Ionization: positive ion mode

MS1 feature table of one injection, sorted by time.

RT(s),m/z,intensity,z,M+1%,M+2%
690,489.233,5.1e1,-,-,-
690,141.965,4.1e1,-,-,-
690,112.521,1.5e1,-,-,-
690,540.727,8.1e0,-,-,-
690,983.437,9.1e0,-,-,-
691,542.282,4.4e1,-,-,-
691,412.191,2.7e1,-,-,-
691,111.527,2.3e1,-,-,-
691,453.224,1.6e1,-,-,-
691,452.214,4.6e1,-,-,-
692,259.203,2.5e1,-,-,-
692,558.128,2.4e1,-,-,-
692,563.154,2.0e1,-,-,-
693,505.235,3.1e1,-,-,-
693,130.974,1.9e1,-,-,-
693,490.244,1.3e1,-,-,-
693,156.993,8.4e0,-,-,-
693,452.222,3.8e1,-,-,-
693,153.978,1.1e1,-,-,-
693,636.144,8.1e0,-,-,-
694,529.220,4.8e1,-,-,-
694,560.344,4.8e1,-,-,-
694,571.200,2.2e1,-,-,-
694,580.250,1.9e1,-,-,-
694,154.997,1.7e1,-,-,-
694,262.218,1.4e1,-,-,-
694,269.161,1.3e1,-,-,-
694,532.317,6.4e1,-,-,-
694,546.322,3.6e1,-,-,-
694,569.200,2.5e1,-,-,-
694,243.207,2.0e1,-,-,-
694,511.233,1.6e1,-,-,-
694,553.236,1.2e1,-,-,-
694,1075.432,8.1e0,-,-,-
695,139.995,3.1e1,-,-,-
695,184.987,2.3e1,-,-,-
695,573.202,1.2e1,-,-,-
695,143.964,2.7e1,-,-,-
695,566.185,1.0e1,-,-,-
696,571.209,1.6e1,-,-,-
696,617.197,1.1e1,-,-,-
696,423.260,1.9e1,-,-,-
696,113.018,1.6e1,-,-,-
696,544.251,1.4e1,-,-,-
697,165.992,1.1e1,-,-,-
697,130.970,1.6e1,-,-,-
698,538.278,5.8e1,-,-,-
698,598.264,2.4e1,-,-,-
698,601.236,1.4e1,-,-,-
699,110.022,3.0e1,-,-,-
699,113.021,1.6e1,-,-,-
700,580.251,2.7e1,1,34,-
701,115.970,2.4e1,-,-,-
701,651.186,1.4e1,-,-,-
701,158.964,5.2e1,-,-,-
701,619.252,3.8e1,-,-,-
701,184.984,2.9e1,-,-,-
702,141.968,5.0e1,-,-,-
702,130.974,1.7e1,-,-,-
702,145.959,1.4e1,-,-,-
702,140.961,1.0e1,-,-,-
702,113.970,3.7e1,-,-,-
702,158.005,2.6e1,-,-,-
703,141.001,1.5e1,-,-,-
703,114.018,1.1e1,-,-,-
703,128.956,2.1e1,-,-,-
703,182.973,1.6e1,-,-,-
704,111.524,3.0e1,-,-,-
704,653.178,1.3e1,-,-,-
704,677.345,1.1e1,-,-,-
704,111.978,1.0e1,-,-,-
704,522.251,5.6e1,-,-,-
704,143.964,2.7e1,-,-,-
705,143.961,2.7e1,-,-,-
705,651.171,1.3e1,-,-,-
705,137.971,9.1e0,-,-,-
706,169.976,1.4e1,-,-,-
706,158.967,6.3e1,-,-,-
706,1103.714,1.4e1,-,-,-
707,1102.484,1.3e1,-,-,-
707,101.078,9.8e0,-,-,-
708,110.023,3.7e1,-,-,-
708,1114.489,1.3e1,-,-,-
708,184.988,3.0e1,-,-,-
710,128.958,1.9e1,-,-,-
710,130.010,1.5e1,-,-,-
710,143.040,8.1e0,-,-,-
710,130.968,1.5e1,-,-,-
711,158.963,5.5e1,-,-,-
711,141.963,3.6e1,-,-,-
711,529.238,1.7e1,-,-,-
711,909.391,9.1e0,-,-,-
712,496.313,5.5e1,-,-,-
713,489.232,5.0e1,-,-,-
714,115.971,2.5e1,-,-,-
714,101.074,1.5e1,-,-,-
714,497.316,1.6e1,-,-,-
714,840.410,8.1e0,-,-,-
715,145.955,1.4e1,-,-,-
716,113.020,1.8e1,-,-,-
